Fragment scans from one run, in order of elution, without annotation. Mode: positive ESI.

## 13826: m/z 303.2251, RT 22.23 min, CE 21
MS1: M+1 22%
64.906;20.23
100.093;17.47
102.127;100.00
122.086;20.95
168.892;21.07
170.164;20.65
199.028;22.63
290.267;19.51
293.247;20.29

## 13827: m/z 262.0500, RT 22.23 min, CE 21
50.558;17.42
50.717;17.87
66.148;17.68
79.610;16.14
80.468;15.55
81.250;16.72
83.782;18.29
84.268;16.69
203.085;100.00
221.749;21.53

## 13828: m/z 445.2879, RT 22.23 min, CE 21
50.031;52.39
77.985;57.81
97.928;56.45
341.018;59.72
359.030;100.00
429.088;73.97
436.775;57.76
445.289;89.45

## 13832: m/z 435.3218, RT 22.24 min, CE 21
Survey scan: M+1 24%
131.628;19.36
197.301;22.88
203.086;100.00
326.990;23.17
331.629;21.24
367.060;21.70

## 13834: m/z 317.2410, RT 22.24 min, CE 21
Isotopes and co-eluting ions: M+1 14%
65.071;30.70
102.128;100.00
120.003;48.67
180.894;30.90
283.720;26.96

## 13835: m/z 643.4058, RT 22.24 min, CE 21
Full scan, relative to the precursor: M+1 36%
155.119;6.71
177.112;12.52
288.352;6.29
367.233;6.51
391.216;6.67
471.011;6.12
510.522;6.95
634.887;10.10
635.388;6.88
643.406;100.00

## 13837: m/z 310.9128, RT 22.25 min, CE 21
125.107;39.39
207.186;100.00
208.189;11.61
291.181;7.98

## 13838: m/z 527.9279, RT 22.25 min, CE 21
91.112;90.02
92.111;84.22
279.056;100.00
351.893;99.33
367.120;91.69

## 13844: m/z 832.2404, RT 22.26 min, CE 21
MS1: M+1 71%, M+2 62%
149.045;5.94
214.810;5.71
221.084;14.00
239.095;11.82
266.014;5.14
280.789;6.26
281.049;9.18
299.062;16.33
355.070;53.52
415.036;9.31
429.090;7.06
727.106;5.15
804.020;5.61
832.239;100.00

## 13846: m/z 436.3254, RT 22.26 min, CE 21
70.961;25.46
76.064;27.15
81.914;24.88
103.123;23.73
117.011;27.34
164.920;100.00
300.895;60.55
344.416;30.03
406.355;26.83
408.215;25.54

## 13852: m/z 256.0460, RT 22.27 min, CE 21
88.076;4.62
120.003;16.57
125.107;4.34
194.009;69.15
256.046;100.00

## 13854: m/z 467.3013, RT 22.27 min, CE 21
53.039;30.20
69.945;28.69
89.060;48.93
148.076;33.08
318.790;37.60
408.787;100.00
426.799;45.63
467.300;61.91

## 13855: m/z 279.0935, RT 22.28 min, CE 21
57.070;8.95
71.086;5.53
149.024;100.00
167.034;37.48
279.093;31.20

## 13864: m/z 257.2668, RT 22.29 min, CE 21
103.135;2.32
112.955;2.28
148.933;1.91
154.939;2.31
195.013;4.38
196.005;3.16
255.156;2.05
257.267;100.00

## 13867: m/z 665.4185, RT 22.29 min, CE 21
89.060;38.40
119.040;10.44
133.086;28.37
177.112;11.19
203.086;11.65
217.132;10.21
368.698;12.74
370.960;10.08
473.015;12.27
656.902;10.68
665.416;100.00

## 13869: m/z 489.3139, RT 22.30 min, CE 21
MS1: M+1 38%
133.086;26.12
133.942;14.03
148.913;14.49
377.188;17.79
405.178;14.61
405.218;14.09
433.253;13.88
489.314;100.00

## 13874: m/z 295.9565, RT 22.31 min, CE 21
86.873;3.26
90.977;12.33
125.107;52.69
130.102;3.88
199.914;3.09
203.085;4.52
207.185;100.00
214.165;3.20
215.944;3.40

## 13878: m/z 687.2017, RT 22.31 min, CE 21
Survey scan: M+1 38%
73.010;13.09
75.899;12.38
83.057;12.77
89.060;32.06
92.881;18.44
123.879;14.38
133.086;22.08
155.100;13.35
271.173;13.29
430.093;17.05
687.203;100.00

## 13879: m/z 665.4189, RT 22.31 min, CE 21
177.112;22.40
269.864;10.38
307.128;11.08
346.949;11.74
410.170;11.83
665.414;100.00

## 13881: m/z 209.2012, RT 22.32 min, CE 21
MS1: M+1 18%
149.023;2.08
209.201;100.00

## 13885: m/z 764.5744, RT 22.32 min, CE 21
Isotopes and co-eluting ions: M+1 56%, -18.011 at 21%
102.128;100.00
241.981;9.72
246.193;8.10
291.951;9.20
437.184;9.24
550.295;9.27
764.577;42.58

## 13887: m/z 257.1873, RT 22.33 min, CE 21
182.979;1.95
195.012;4.29
196.005;3.83
257.188;100.00

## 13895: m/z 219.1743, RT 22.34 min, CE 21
67.983;3.13
135.840;3.48
167.842;3.49
211.782;3.32
219.174;100.00

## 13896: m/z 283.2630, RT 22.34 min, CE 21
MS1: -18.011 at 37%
89.060;39.60
90.126;19.60
135.927;16.50
192.073;16.81
260.779;15.23
267.118;15.99
283.263;100.00

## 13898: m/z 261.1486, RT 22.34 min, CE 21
155.164;100.00

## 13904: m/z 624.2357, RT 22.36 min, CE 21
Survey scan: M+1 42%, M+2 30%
102.128;29.30
102.963;25.95
239.095;33.94
295.104;38.94
624.234;100.00

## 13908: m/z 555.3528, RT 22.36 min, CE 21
133.086;16.09
178.782;13.73
418.063;14.15
475.798;13.12
523.841;13.17
546.839;20.32
555.353;100.00

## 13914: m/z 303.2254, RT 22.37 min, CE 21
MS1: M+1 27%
56.984;18.14
67.068;21.51
68.984;17.74
102.128;100.00
153.089;20.23
158.106;18.54
292.352;24.62

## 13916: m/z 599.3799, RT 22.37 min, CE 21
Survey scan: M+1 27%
133.086;25.73
204.824;18.48
546.885;17.31
599.380;100.00

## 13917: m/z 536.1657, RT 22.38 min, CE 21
61.035;36.55
120.899;31.45
142.043;34.42
268.963;32.23
299.062;50.24
311.814;32.20
461.266;32.74
492.401;35.47
536.166;100.00

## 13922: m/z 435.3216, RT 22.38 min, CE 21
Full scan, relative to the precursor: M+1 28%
61.860;84.08
130.109;81.35
142.539;80.13
159.275;80.08
205.169;100.00
270.508;92.68
304.644;86.28

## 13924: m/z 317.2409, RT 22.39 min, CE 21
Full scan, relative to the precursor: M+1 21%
72.029;16.52
102.128;100.00
120.004;18.71
180.895;27.71
259.001;15.55
291.285;13.31
308.961;17.92
315.224;13.59

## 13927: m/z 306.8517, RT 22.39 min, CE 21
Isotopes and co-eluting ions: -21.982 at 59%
138.009;10.69
164.921;61.77
176.913;9.88
203.085;67.09
258.170;10.49
285.118;10.75
286.212;11.49
306.852;100.00

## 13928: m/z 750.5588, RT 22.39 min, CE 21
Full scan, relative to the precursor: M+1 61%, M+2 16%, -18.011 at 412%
85.059;12.70
88.112;100.00
89.903;14.93
115.078;11.99
177.077;15.10
358.726;13.71
489.162;11.90
703.213;15.99
734.272;13.20
750.559;90.19

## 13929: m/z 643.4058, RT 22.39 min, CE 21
201.968;15.75
241.735;16.74
383.163;15.19
643.405;100.00

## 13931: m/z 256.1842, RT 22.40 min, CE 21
120.003;0.67
125.107;0.56
194.009;7.22
256.184;100.00

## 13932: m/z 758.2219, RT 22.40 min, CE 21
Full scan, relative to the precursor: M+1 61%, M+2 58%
149.045;7.92
184.073;29.54
221.084;6.88
225.043;6.79
239.096;6.13
281.051;13.33
299.062;28.44
341.019;5.81
355.070;12.62
359.028;15.78
415.035;18.12
429.088;13.53
503.106;10.07
758.221;100.00

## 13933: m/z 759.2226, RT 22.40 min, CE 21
149.045;7.87
184.073;41.21
221.084;6.24
281.051;6.30
299.062;19.69
300.063;11.73
355.070;6.93
356.069;6.41
359.029;8.98
415.037;5.63
429.089;5.61
430.088;8.80
504.108;8.42
759.222;100.00

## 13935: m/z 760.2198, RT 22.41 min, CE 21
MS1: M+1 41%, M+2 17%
184.073;100.00
203.085;3.48
225.044;2.72
282.053;3.46
299.062;7.50
300.063;3.86
301.059;3.36
355.070;5.11
359.028;4.24
415.036;2.98
431.086;2.91
503.107;2.61
505.107;3.60
760.220;52.88

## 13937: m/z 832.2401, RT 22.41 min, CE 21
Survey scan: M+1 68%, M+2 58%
149.045;6.06
202.078;39.40
206.075;5.69
221.084;9.23
225.043;7.20
239.094;8.73
281.050;7.07
299.062;20.21
355.070;59.72
359.027;8.41
415.037;7.45
429.088;11.40
744.149;5.62
832.241;100.00

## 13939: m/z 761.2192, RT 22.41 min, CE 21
184.073;100.00
185.077;4.58
299.062;2.02
300.063;2.40
301.059;2.66
761.221;23.34

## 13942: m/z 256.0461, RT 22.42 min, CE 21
88.075;3.51
125.107;4.57
194.009;64.61
256.046;100.00

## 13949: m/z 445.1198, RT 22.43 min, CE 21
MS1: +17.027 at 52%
99.895;27.00
141.105;25.95
164.921;29.42
273.118;27.59
282.143;25.29
291.177;24.44
359.028;100.00
445.117;49.07

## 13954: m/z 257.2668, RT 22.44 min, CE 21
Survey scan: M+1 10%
61.003;2.52
78.940;2.50
85.095;2.25
145.167;2.40
195.012;7.62
257.267;100.00

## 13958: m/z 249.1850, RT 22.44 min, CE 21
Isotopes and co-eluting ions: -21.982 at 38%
80.039;13.32
132.928;14.28
163.038;12.54
164.921;14.62
194.853;12.62
249.183;100.00

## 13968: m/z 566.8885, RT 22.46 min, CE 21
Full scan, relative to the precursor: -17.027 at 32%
174.909;12.65
203.086;100.00
239.870;13.94
278.038;13.11
288.871;11.26
290.105;12.23
294.881;15.17
312.046;13.42
398.356;12.20

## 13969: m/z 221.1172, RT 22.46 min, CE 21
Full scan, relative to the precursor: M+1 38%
87.956;5.67
90.977;9.72
169.186;6.83
170.813;6.02
221.117;100.00

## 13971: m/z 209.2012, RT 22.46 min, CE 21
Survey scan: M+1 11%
149.023;2.10
203.085;3.22
209.201;100.00

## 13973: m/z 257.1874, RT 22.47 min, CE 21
79.088;2.81
154.837;2.79
173.877;3.07
194.010;3.55
195.013;6.75
196.005;4.06
203.085;16.45
257.187;100.00

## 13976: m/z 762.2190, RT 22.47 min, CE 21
158.051;6.54
184.073;100.00
185.077;18.98
295.345;5.53
420.443;5.77
577.518;15.50
679.645;5.67
762.219;40.27

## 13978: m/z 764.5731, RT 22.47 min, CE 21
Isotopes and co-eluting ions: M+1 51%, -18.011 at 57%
81.955;11.72
102.128;100.00
188.809;9.97
231.279;9.99
420.078;11.10
624.965;12.30
719.199;12.65
764.575;33.20

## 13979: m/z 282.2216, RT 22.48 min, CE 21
90.977;16.49
180.104;11.58
282.222;100.00

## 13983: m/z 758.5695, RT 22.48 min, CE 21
149.045;31.46
184.073;77.70
203.085;47.49
225.043;21.42
239.095;16.93
281.051;66.73
299.062;100.00
341.017;32.98
355.069;34.31
359.028;65.92
415.037;43.39
429.087;36.02
503.106;34.71
758.567;75.78

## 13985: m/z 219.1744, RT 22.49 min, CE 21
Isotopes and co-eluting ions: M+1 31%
49.912;3.57
58.065;3.84
76.903;3.87
219.174;100.00

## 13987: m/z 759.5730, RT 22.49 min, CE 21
149.045;31.22
184.073;100.00
281.052;46.46
299.062;77.47
300.063;48.64
341.018;23.82
355.070;30.89
359.029;35.41
360.029;24.18
416.038;20.42
429.089;30.96
430.092;24.83
504.108;23.31
759.572;44.02

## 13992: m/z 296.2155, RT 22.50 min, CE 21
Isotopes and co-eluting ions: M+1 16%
90.977;2.83
125.107;24.89
191.095;1.71
207.185;49.32
296.215;100.00

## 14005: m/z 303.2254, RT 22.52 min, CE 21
70.017;15.56
89.125;14.55
102.128;100.00
143.904;16.36

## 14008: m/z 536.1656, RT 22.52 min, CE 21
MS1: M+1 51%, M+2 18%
93.960;28.64
299.063;48.75
322.343;34.42
380.129;30.15
387.217;30.44
415.036;48.93
443.108;28.71
536.166;100.00

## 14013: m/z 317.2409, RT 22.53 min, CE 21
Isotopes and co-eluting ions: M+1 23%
94.941;15.47
95.900;14.16
102.128;75.29
180.894;20.39
203.085;100.00
204.858;12.99

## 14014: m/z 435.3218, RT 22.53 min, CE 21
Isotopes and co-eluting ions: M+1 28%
52.081;78.76
83.964;73.49
248.744;69.38
321.959;78.61
338.352;100.00

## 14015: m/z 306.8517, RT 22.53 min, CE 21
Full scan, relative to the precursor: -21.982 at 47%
69.034;8.30
89.062;9.53
164.921;73.68
197.092;8.34
255.964;9.01
306.851;100.00

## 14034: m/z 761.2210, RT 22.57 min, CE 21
86.097;2.51
121.903;2.73
184.073;100.00
185.078;3.31
197.119;2.63
294.150;2.56
299.062;3.60
300.063;2.63
454.983;3.27
568.657;2.97
683.082;2.58
721.364;2.69
744.253;2.81
761.220;40.14

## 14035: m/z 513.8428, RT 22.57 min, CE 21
68.016;90.19
97.903;90.72
101.099;100.00
102.919;95.56
256.042;87.74
268.850;87.30
306.931;89.26

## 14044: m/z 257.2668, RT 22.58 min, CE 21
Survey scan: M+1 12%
107.904;2.99
193.136;2.64
194.859;2.87
195.013;8.51
196.005;3.83
235.184;2.79
257.267;100.00

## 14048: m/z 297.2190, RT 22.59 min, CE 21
62.938;11.44
79.089;12.51
107.131;11.18
203.086;74.07
207.186;14.50
208.189;32.62
297.220;100.00

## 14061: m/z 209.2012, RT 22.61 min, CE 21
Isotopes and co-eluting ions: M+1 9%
47.936;0.69
140.930;0.69
149.023;2.13
159.968;0.76
174.920;0.69
209.201;100.00

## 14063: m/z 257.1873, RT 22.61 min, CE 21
61.917;3.44
118.864;3.71
195.012;4.46
249.725;3.56
257.188;100.00

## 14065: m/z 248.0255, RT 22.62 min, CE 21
60.086;5.88
84.038;5.44
174.973;15.70
181.785;5.79
202.078;29.93
203.085;8.14
229.792;6.62
248.025;100.00

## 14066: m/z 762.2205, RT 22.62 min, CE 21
184.073;100.00
185.077;20.91
202.078;47.46
203.083;8.29
316.176;6.71
392.065;6.85
451.150;7.28
456.291;8.15
503.521;7.43
577.515;18.77
762.221;43.16

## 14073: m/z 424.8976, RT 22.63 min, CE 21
158.964;40.94
202.077;100.00
203.086;14.86
235.865;15.26
301.845;16.26

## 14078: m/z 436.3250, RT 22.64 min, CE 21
104.877;20.12
164.921;48.85
166.934;18.71
182.075;19.18
202.078;100.00
202.862;18.36
203.084;23.07
300.895;42.65
339.917;18.79
342.822;32.08

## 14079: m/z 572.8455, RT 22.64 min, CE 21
104.076;14.56
142.814;18.04
198.920;16.58
202.078;100.00
218.100;16.16
234.905;18.07
420.299;18.57
420.337;16.28
436.872;23.85
487.175;16.21
536.443;15.72
560.678;15.67

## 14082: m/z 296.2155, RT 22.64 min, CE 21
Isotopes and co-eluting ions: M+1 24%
72.053;2.54
81.958;2.52
90.977;12.41
125.107;25.00
137.960;3.11
202.077;15.32
207.185;48.02
234.063;2.29
296.215;100.00

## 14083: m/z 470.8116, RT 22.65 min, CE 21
67.881;98.10
75.072;100.00
97.027;93.95
211.890;90.33
233.289;91.16
382.916;96.00
433.996;91.21
460.778;98.93

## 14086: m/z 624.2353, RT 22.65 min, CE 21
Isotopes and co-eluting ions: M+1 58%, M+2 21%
175.030;23.44
202.077;100.00
203.083;25.29
225.043;27.34
239.095;40.53
251.055;20.68
295.103;25.49
424.097;23.24
429.711;21.19
624.235;84.52

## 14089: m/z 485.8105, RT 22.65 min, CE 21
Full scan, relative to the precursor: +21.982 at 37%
72.017;14.36
103.854;15.44
156.018;16.20
202.078;100.00
203.084;15.49
219.111;15.44
354.915;14.87
392.137;16.74

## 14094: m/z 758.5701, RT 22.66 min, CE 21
149.045;26.41
184.073;26.90
221.084;20.34
225.043;16.54
239.095;16.69
281.051;48.01
299.062;100.00
341.018;24.05
355.069;35.85
359.028;39.45
415.036;40.55
429.089;45.05
503.107;33.89
758.567;33.15

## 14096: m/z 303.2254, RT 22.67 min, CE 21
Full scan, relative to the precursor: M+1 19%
61.003;21.47
102.128;100.00
113.847;20.58
130.836;21.85
144.896;25.66
171.802;20.51

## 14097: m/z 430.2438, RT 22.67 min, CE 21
56.973;18.19
58.903;16.87
65.018;16.94
93.083;15.34
98.984;39.72
122.091;18.98
158.964;53.56
203.085;100.00
208.954;20.28
312.174;18.97
332.701;16.50
335.976;19.04
362.314;18.20
430.243;67.29

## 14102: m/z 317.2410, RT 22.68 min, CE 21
50.612;23.11
61.470;16.99
63.799;14.31
76.555;21.06
88.461;18.30
90.360;20.64
102.128;100.00
103.749;17.14
129.361;17.87
131.636;17.16
166.495;16.74
180.894;18.52
222.478;19.25

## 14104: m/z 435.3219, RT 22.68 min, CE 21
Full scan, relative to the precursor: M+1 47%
62.002;77.39
69.066;78.17
73.004;100.00
127.057;92.14
156.027;80.52
203.832;77.64
208.247;83.25
235.934;90.38
368.288;88.43

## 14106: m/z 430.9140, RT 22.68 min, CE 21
98.054;31.68
98.984;46.50
113.047;31.94
158.964;100.00
164.921;32.53
172.028;32.58
415.732;35.38
419.141;40.76

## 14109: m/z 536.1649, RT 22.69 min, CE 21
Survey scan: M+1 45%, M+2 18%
146.856;39.38
234.858;41.16
280.138;46.04
300.156;38.87
341.988;39.45
345.101;42.16
536.163;100.00

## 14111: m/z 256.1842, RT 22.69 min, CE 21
100.935;0.70
125.101;0.69
125.107;0.85
185.857;0.67
194.009;12.83
249.988;0.71
256.184;100.00

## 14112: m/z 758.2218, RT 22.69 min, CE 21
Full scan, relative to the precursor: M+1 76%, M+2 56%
149.045;6.12
184.073;8.65
203.086;11.90
221.085;4.32
239.094;4.02
281.051;17.47
299.062;25.20
341.018;6.77
355.071;13.88
359.028;11.52
415.036;13.48
429.089;11.79
503.107;9.14
758.221;100.00

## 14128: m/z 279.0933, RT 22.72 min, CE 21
57.070;9.33
65.949;5.74
110.030;5.04
149.023;100.00
167.034;34.08
216.882;5.29
223.075;6.98
251.033;5.57
279.093;49.56

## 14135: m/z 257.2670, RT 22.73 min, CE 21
74.964;3.75
92.996;3.54
116.088;3.16
195.012;8.34
206.018;3.59
257.267;100.00

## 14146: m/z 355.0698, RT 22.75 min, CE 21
52.953;8.57
58.891;8.88
59.984;9.37
61.042;8.85
73.047;12.99
115.066;8.67
173.011;9.86
203.086;45.34
229.859;9.45
285.009;15.05
355.070;100.00

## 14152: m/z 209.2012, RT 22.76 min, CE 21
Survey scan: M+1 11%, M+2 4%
46.998;0.84
91.013;0.94
149.023;1.56
209.201;100.00

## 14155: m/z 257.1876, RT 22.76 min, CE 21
66.050;5.28
195.013;9.11
257.187;100.00

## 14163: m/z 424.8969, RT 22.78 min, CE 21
80.937;16.87
158.964;29.17
187.956;17.22
203.085;100.00
249.978;18.44
384.238;16.49

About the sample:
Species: Homo sapiens; human cytomegalovirus
Instrument: Thermo Orbitrap Exploris 240
Study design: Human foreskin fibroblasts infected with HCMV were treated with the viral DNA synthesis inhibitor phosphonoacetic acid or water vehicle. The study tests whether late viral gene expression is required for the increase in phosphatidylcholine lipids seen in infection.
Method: positive mode, reversed phase C18
Treatment: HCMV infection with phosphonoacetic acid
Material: cultured primary fibroblast cells
Strain: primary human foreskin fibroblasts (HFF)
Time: 72 hours post infection
Dose: 100 ug/mL
Dataset: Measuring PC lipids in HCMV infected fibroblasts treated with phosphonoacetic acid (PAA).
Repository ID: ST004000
